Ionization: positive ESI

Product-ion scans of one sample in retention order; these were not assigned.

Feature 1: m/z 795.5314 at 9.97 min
795.5341:100 793.5467:17 256.0124:14 788.8163:5 792.0173:5 791.5353:5 793.0720:5 792.5384:5 668.6553:4 293.0952:4 310.2848:4 792.8528:4 166.1274:4 743.1743:4 189.9723:4 669.1045:4 785.0538:4 793.0437:4

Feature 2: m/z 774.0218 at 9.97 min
774.0227:100 309.2766:13 772.5178:8 771.0435:6 108.0813:6 526.3469:5 738.5041:5 770.9566:4 770.0295:4 540.4158:4 771.5284:4 694.4691:3 379.7440:3 193.1414:3 772.0409:3 512.9953:3 548.2715:3 284.1403:3

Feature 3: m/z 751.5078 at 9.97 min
751.5042:100 309.2819:12 747.9983:9 706.1565:8 749.5159:8 175.1283:7 749.0245:7 747.5083:6 749.1666:6 512.2687:6 741.0262:5 95.0870:5 139.0727:5 197.1209:5 641.0327:5 711.0194:5 749.8250:5 683.9326:4

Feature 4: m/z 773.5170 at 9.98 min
773.5176:100 771.5439:5 771.0464:5 330.2432:4 770.5433:4 309.2785:3 770.0092:3 771.4987:3 551.3563:3 186.1200:3 739.0036:3 771.9816:3 612.4303:3 770.4948:3 738.4805:2 758.0123:2 233.1708:2 552.3314:2

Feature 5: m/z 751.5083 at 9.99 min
751.5028:100 749.5030:17 749.5280:17 748.5145:14 309.2732:12 749.0229:10 695.4815:7 716.4663:6 307.2644:5 694.2352:5 205.1061:5 743.9863:4 608.3771:4 740.3167:4 747.9985:4 614.3985:4 616.9343:4 716.9758:4

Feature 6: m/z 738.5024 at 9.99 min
738.5017:100 736.9782:11 736.5168:9 735.0474:8 89.0599:7 365.2302:6 398.9444:5 451.2477:5 284.2657:5 736.1371:5 736.5779:5 522.3293:5 735.5160:5 673.1033:5 704.4890:4 263.1100:4 305.1675:4 728.6357:4

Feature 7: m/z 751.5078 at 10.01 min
751.5081:100 749.0115:13 309.2770:12 748.4898:8 749.5049:7 685.4442:7 749.5423:7 749.8292:6 299.2382:5 283.2607:4 215.1333:4 686.4312:4 190.9011:4 532.8530:4 244.1123:4 87.0545:3 717.5131:3 716.5088:3

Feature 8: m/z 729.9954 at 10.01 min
685.4344:100 686.4396:67 687.4458:19 729.9985:12 309.2784:5 727.0068:4 688.4423:4 727.4797:3 726.4808:2 283.2633:2

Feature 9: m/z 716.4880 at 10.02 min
716.4871:100 714.4611:12 696.4982:8 309.2799:6 714.9828:6 503.3262:6 438.2697:6 421.2903:5 267.1748:5 681.1396:5 587.7506:5 712.9831:5 473.9886:5 694.9041:5 166.0507:4 439.1879:4 545.3713:4 99.0801:4

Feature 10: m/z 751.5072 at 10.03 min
751.5101:100 749.5018:11 309.2785:7 749.8217:5 663.4537:4 87.0546:4 749.0208:4 686.4251:3 332.0085:3 283.2674:3 725.1851:3 749.6251:3 685.4329:3 643.0558:3 173.0759:2 331.1538:2 487.8217:2 749.9808:2

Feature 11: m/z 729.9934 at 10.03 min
685.4379:100 686.4395:91 729.9968:30 687.4378:18 309.2778:6 726.1661:4 688.4445:4 706.1299:3 706.8154:3 727.5216:3 140.9282:2 727.0190:2 688.4813:2 727.8699:2

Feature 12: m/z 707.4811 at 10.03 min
707.4850:100 705.5174:20 704.9926:13 705.8234:13 704.4832:12 439.2032:12 663.4487:12 705.4749:11 705.4363:10 664.4517:9 699.4612:8 607.3915:8 705.1593:7 215.1417:7 703.4774:7 665.4625:6 495.2733:6 234.1824:6

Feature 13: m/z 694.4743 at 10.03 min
694.4747:100 313.2007:11 117.0922:10 157.0840:9 447.2905:9 692.4863:9 283.2623:8 371.2457:8 277.1548:7 291.2218:7 309.2768:7 467.8248:7 221.1530:7 389.2552:7 419.2883:7 525.3505:7 690.8599:7 691.4706:7

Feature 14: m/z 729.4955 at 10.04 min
685.4362:100 686.4390:60 729.4955:39 687.4440:17 725.4930:3 725.8290:3 727.5139:3 725.9916:3 726.1716:3 309.2759:2 688.4506:2 726.4663:2

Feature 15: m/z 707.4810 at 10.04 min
707.4822:100 663.4526:15 440.2060:14 705.5120:13 705.0026:11 439.2020:10 703.9742:10 495.2627:8 509.0596:8 704.4901:7 309.2786:7 699.1519:6 443.2693:6 705.7818:6 583.3893:6 607.4012:6 603.4107:5 699.6888:5

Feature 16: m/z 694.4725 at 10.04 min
694.4735:100 692.4570:20 309.2782:15 190.9091:13 267.1754:10 325.1784:9 484.3356:8 692.5061:8 231.1620:8 334.2202:8 692.9266:8 166.1256:7 264.1789:7 582.4301:7 447.2836:7 261.8300:7 671.3289:7 135.1021:7

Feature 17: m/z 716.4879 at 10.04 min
716.4858:100 713.4895:14 283.2636:10 121.0995:9 264.8645:9 713.2315:9 563.3774:8 714.9609:8 495.3243:8 215.1460:8 350.2168:7 247.8249:7 379.2401:7 265.2531:7 277.2164:7 713.8581:7 186.1304:7 248.1591:7

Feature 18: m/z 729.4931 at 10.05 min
685.4337:100 729.4971:77 686.4406:60 687.4399:20 725.8238:12 309.2782:8 725.4897:7 726.1620:7 726.5016:5 727.0175:5 694.9769:3 688.4507:3 283.2635:3 727.5107:3 727.4710:3 726.8320:2 267.1246:2 706.1514:2

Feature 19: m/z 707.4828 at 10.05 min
707.4846:100 705.8202:19 309.2773:15 705.4779:14 607.3954:11 704.9933:9 495.2661:9 551.3328:8 663.4561:8 640.4233:7 705.8871:7 117.0895:7 704.4630:6 283.2653:6 552.3342:6 661.4935:5 653.3087:5 670.4593:5

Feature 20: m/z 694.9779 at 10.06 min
694.9778:100 244.1674:17 693.4417:14 273.1797:13 117.0922:11 243.1634:10 186.1178:10 309.2793:9 162.9932:8 234.8389:8 313.0218:7 248.1612:7 612.9117:7 692.4933:7 235.1593:6 690.9472:6 331.2051:6 380.7432:6

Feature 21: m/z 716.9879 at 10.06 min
716.9938:100 715.4857:32 439.1928:16 272.1760:12 714.4000:10 551.3171:9 607.3970:9 309.2758:9 429.2809:9 714.4723:8 310.2705:7 283.2683:7 352.6742:7 556.3503:7 714.1669:7 273.0767:7 497.3336:7 582.3959:7

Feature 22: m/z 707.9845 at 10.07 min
706.4836:100 706.1472:79 707.9848:47 705.5118:7 663.4500:7 607.3875:5 309.2826:4 706.4205:4 704.8242:3 673.4611:3 705.8256:3 705.0083:3 283.2668:3 389.2549:2 243.1546:2

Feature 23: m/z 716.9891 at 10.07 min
716.9865:100 715.4740:33 551.3402:20 495.2631:18 663.4545:18 685.4777:17 683.5201:15 117.0899:14 714.9745:14 668.0972:13 344.6617:12 692.8950:12 439.2024:11 609.4860:11 714.4941:11 486.3212:11 591.8648:10 287.1877:10

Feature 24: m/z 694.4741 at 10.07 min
694.4731:100 309.2799:31 691.9720:20 554.3747:19 691.0083:17 690.3108:16 117.0908:15 209.1366:14 267.0566:14 667.6415:14 680.4643:13 680.9591:13 692.2759:13 349.2421:13 639.0597:13 350.9221:12 137.1006:12 273.1952:12

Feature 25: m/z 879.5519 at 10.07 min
217.1053:100 796.0345:15 795.5281:14 218.1084:9 875.5955:5 796.5292:5 796.6375:4 752.5106:4 707.4869:3 848.5783:3 474.3054:3 797.0476:3 877.5888:3 742.9055:3 878.0280:3 682.4504:3 729.5023:3 836.5515:3

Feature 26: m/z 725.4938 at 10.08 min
685.4358:100 686.4417:44 725.4962:24 663.4555:13 664.4578:9 687.4391:9 495.2619:7 496.2745:4 309.2830:4 723.5013:4 552.3331:3 439.2020:3 608.3852:3 244.1656:3 665.4566:3 694.9617:3 706.1521:3 685.3489:3

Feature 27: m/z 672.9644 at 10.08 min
672.9655:100 309.2878:15 215.1513:13 499.3615:12 503.1221:12 117.0902:12 305.0070:11 123.0419:11 293.1897:11 79.0613:10 283.2615:10 361.0038:10 661.6027:10 670.9844:10 671.1104:10 298.9153:9 593.2481:9 447.2945:9

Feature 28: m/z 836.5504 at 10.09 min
173.0769:100 751.5018:54 752.0117:52 836.5561:29 834.5320:21 752.4954:16 729.4932:13 833.5895:12 378.8495:10 534.0206:9 716.9944:9 819.3030:9 669.5328:8 693.9700:8 697.0226:8 216.1358:7 481.0620:7 559.1006:7

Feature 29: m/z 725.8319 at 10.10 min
685.4368:100 725.8326:59 686.4398:44 663.4645:9 687.4455:8 495.2666:5 664.4571:5 439.2055:5 309.2587:4 694.9750:4 723.8578:4 719.4947:4 723.4850:4 694.4521:4 706.7637:4 525.3610:3 526.8522:3 584.4363:3

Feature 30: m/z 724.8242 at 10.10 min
685.4332:100 686.4383:44 724.8226:31 663.4512:15 687.4359:9 607.3788:8 664.4574:7 309.2743:5 721.9808:5 722.4048:5 384.1603:5 551.3152:5 337.8051:4 439.2032:4 664.4087:4 718.5038:4 302.0918:4 690.1014:4

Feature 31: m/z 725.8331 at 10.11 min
685.4370:100 725.8351:56 686.4385:42 687.4372:12 551.3207:9 722.4954:8 663.4592:8 247.8262:7 185.1127:7 706.1569:7 672.4859:7 309.2859:6 723.2809:6 648.3181:6 671.2864:6 351.2311:5 694.4783:5 648.0043:5

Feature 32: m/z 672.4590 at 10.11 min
672.4584:100 309.2845:12 670.4779:12 670.9313:12 283.2626:10 493.3461:9 583.3872:9 668.8458:9 670.3369:9 313.1867:8 188.0246:7 279.2014:7 367.1992:7 669.4636:7 617.4562:7 96.0884:7 299.1760:6 669.4291:6

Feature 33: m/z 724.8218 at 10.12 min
685.4317:100 686.4390:55 724.8251:55 663.4562:16 664.4642:12 687.4560:11 458.9060:10 706.4587:9 309.2858:9 608.3943:9 721.4859:9 694.4587:8 439.2012:8 722.9871:7 708.9902:7 722.4910:7 687.4142:6 363.1812:6

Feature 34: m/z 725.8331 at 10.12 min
685.4361:100 725.8316:96 686.4420:58 706.4821:11 723.0400:10 723.9972:10 723.8442:10 724.2371:8 723.2976:8 723.1880:7 687.4592:7 383.1368:7 408.8268:6 663.4645:6 708.9594:6 664.4637:6 101.0674:6 327.0780:6

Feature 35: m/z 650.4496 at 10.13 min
650.4481:100 309.2686:14 225.1127:14 647.4252:12 647.9593:11 213.0307:10 285.1399:10 479.2477:10 646.7571:10 481.2486:8 648.4266:8 648.7405:8 265.2815:7 295.1006:7 299.1118:7 370.9747:7 310.0308:6 620.9402:6

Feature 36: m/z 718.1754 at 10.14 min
716.4871:100 715.4836:29 175.1348:25 716.1515:24 715.9858:22 685.4598:15 554.8788:14 186.1228:13 715.8212:13 563.3770:12 685.9606:12 287.1978:11 679.4299:11 699.9825:11 467.2800:11 214.1363:11 466.8119:10 117.0882:10

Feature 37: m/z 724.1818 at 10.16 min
685.4302:100 686.4589:52 721.4783:30 309.2885:20 721.4236:13 721.9924:13 607.3791:12 344.8123:12 663.4542:12 253.1664:12 455.2801:11 668.8640:11 296.1859:10 239.0066:10 724.1730:10 700.6410:10 722.3543:10 186.1190:9

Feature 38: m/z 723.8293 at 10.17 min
685.4277:100 685.9741:43 663.4664:38 686.4270:33 720.4301:25 720.9497:24 721.4870:21 719.7310:20 310.3015:20 634.2949:20 309.2688:18 607.3899:16 609.2753:15 694.4708:15 553.3501:15 554.8770:15 616.8530:15 720.4880:15

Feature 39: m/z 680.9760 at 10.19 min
679.4708:100 677.9269:38 185.1141:37 395.0311:35 188.9507:34 335.3003:33 473.9729:33 175.0165:31 535.0684:30 511.2787:29 115.9609:28 333.1888:27 309.2812:26 173.0223:24 615.9816:24 678.4375:24 205.1486:23 364.8968:23

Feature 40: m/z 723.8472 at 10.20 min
685.4374:100 115.0751:74 117.0898:68 720.7542:66 235.1609:61 244.1671:55 267.1758:46 313.2079:41 663.4455:41 721.0131:41 701.4250:40 664.4596:39 707.0003:38 721.4727:38 226.9415:37 686.4432:37 720.9357:37 720.3354:35

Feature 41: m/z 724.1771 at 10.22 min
685.4461:100 687.4340:70 686.4471:67 700.8878:65 721.5140:58 721.8500:58 392.2815:52 215.1505:46 720.4981:45 466.2997:43 625.9008:43 541.0760:42 661.9599:42 707.1288:42 715.6107:42 261.0724:39 659.9890:39 325.8888:38

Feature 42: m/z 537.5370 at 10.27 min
282.2754:100 537.5311:67 299.3088:48 283.2823:37 281.3002:24 381.8021:12 500.9899:11 254.2438:10 519.5184:10 323.1663:10 366.9544:9 535.3103:9 489.8106:9 389.1866:9 295.8177:8 235.0909:8 290.2147:8 382.8046:8

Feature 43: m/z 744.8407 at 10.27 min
744.8424:100 726.3450:28 741.5132:28 743.1982:26 158.8824:22 612.4268:21 153.0517:20 502.2401:20 737.8905:19 277.1049:19 742.7426:19 684.9706:18 203.9934:17 496.3298:17 664.7220:17 585.0377:16 595.4531:16 725.6200:16

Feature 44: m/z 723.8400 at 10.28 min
685.4425:100 723.8331:56 686.4286:55 505.3386:48 720.4859:43 261.1059:33 720.5248:33 309.1992:29 331.2064:26 555.8801:26 235.1577:26 345.2487:26 251.1857:25 273.1965:25 661.3442:23 115.0753:23 351.2269:23 720.1497:23

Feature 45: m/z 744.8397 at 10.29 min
744.8403:100 228.1449:52 741.5267:44 359.1586:32 707.4498:32 109.1004:31 227.8036:31 577.0352:29 725.8287:29 612.9168:27 734.5101:27 737.5151:27 123.0350:26 191.0631:24 447.2967:24 455.0607:24 529.1809:24 712.0072:24

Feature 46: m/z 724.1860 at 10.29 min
685.4357:100 248.1637:52 497.3206:39 247.8306:36 612.4092:33 722.5106:33 721.8196:30 720.8007:29 720.9921:29 244.1617:29 612.9072:29 659.5453:29 380.2487:28 721.1548:28 706.4321:27 583.8922:26 686.4517:26 284.8143:25

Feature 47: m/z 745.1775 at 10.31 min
745.1786:100 726.1766:26 725.4985:18 243.1586:15 279.1926:15 694.8889:15 702.0733:13 743.2093:13 685.4657:12 551.1531:12 726.2574:12 741.8469:11 611.8803:11 742.5200:11 87.0445:10 343.0935:10 247.8266:10 742.8474:10

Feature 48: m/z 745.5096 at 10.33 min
745.5128:100 742.8188:35 99.0811:32 725.4935:29 726.4861:26 729.8967:26 743.0168:24 679.4526:23 247.8306:22 389.2560:22 722.4761:22 343.8919:21 677.2705:20 742.7595:20 743.2483:20 743.5046:19 214.1372:19 726.1721:19

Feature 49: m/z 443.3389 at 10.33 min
443.3400:100 441.3520:19 441.3116:15 429.2410:10 308.9695:9 385.1568:8 418.0171:8 441.2648:8 173.0772:8 367.9743:8 188.0276:7 274.1067:7 132.9928:7 213.0533:7 158.9601:7 217.9881:7 337.9667:7 347.1334:6

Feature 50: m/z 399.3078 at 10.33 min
399.3058:100 135.0036:9 117.9610:9 357.9933:9 367.9971:8 282.1441:8 377.9994:8 230.9288:7 115.9622:7 193.0814:7 397.2679:7 201.0624:6 245.9353:6 92.9453:5 340.1559:5 137.0064:4 170.9580:4 218.0257:4

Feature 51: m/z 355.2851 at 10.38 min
355.2819:100 286.9895:16 285.0327:10 353.2640:10 177.0029:9 353.1937:8 298.1427:7 151.0323:7 80.9499:6 295.1217:6 272.0861:6 165.0863:5

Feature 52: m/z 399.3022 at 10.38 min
397.1676:100 115.9639:82 397.3454:58 133.9740:57 367.9922:57 177.9858:52 179.0660:48 116.9714:43 397.4084:43 158.9779:39 242.9323:36 377.9993:34 123.1188:33 184.9803:33 327.9648:33 251.1029:31 148.9588:30 334.9779:30

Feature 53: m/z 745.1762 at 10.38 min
745.1786:100 742.9835:7 325.2235:6 742.5313:5 662.1614:5 743.5159:5 743.1783:5 737.5027:4 742.1242:4 371.2421:4 742.7392:4 743.2544:4 743.4598:4 356.8736:4 229.8284:4 720.4894:4 670.4501:4 726.5053:4

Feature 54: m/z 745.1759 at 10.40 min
745.1784:100 743.1918:12 743.5449:8 305.8708:7 743.0258:7 742.9951:6 726.1637:5 741.9913:5 325.2179:4 267.1840:4 584.0290:4 215.1452:4 516.8436:4 88.0468:4 118.1001:4 729.5093:4 742.5352:4 561.3586:4

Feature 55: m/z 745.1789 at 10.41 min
745.1746:100 743.5155:8 700.0013:6 677.5588:6 721.4669:5 741.9034:5 724.0033:5 245.1767:5 305.8737:5 364.2462:5 641.4314:5 742.5033:5 115.0536:5 234.8244:5 248.1647:5 619.4650:4 186.1227:4 408.2698:4

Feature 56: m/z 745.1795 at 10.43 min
745.1775:100 175.1126:7 743.1842:6 341.2180:6 742.6787:5 329.2060:5 737.4926:5 153.0602:4 743.0080:4 173.0835:4 101.0990:4 741.7626:4 742.7676:4 305.8736:4 620.3936:4 247.8282:4 363.9103:4 737.8653:4

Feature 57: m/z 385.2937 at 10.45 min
385.2980:100 383.3129:12 383.2675:10 359.9445:10 324.1493:8 383.1778:7 126.0259:6 132.9782:6 191.0925:6 204.9879:6 89.0593:5 121.0626:5 305.1158:5 307.1671:5 344.9447:5 137.0529:5 197.0486:5 217.0120:5

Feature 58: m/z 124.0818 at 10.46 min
83.0651:100

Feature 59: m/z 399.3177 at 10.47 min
354.1812:100 148.9845:98 387.0266:90 344.3716:88 115.9597:85 217.1067:83 333.0226:76 313.9136:71 333.1942:71 341.1186:71 203.0561:68 266.9885:66 352.6781:66 353.3690:66 397.2718:66 158.0160:63 289.1384:61 276.8651:59

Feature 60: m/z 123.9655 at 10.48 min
83.0601:100 123.9645:40

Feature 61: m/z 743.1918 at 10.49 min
739.9979:100 309.1735:78 301.7046:69 522.8752:62 331.8938:48 165.0664:46 325.2129:46 671.4368:46 233.1675:45 351.0278:45 699.4785:43 387.2190:42 738.5013:42 157.1207:40 525.3493:40 430.2873:38 741.2187:38 397.1982:37

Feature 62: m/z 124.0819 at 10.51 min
83.0599:100

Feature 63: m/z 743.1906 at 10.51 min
740.0167:100 741.5157:98 739.5127:96 244.1695:94 740.5081:94 213.1069:84 719.8993:82 737.8718:76 291.2312:68 496.3453:68 640.2676:66 234.1721:64 741.0117:62 261.1690:60 325.2262:58 217.1012:56 286.8559:56 692.2231:56
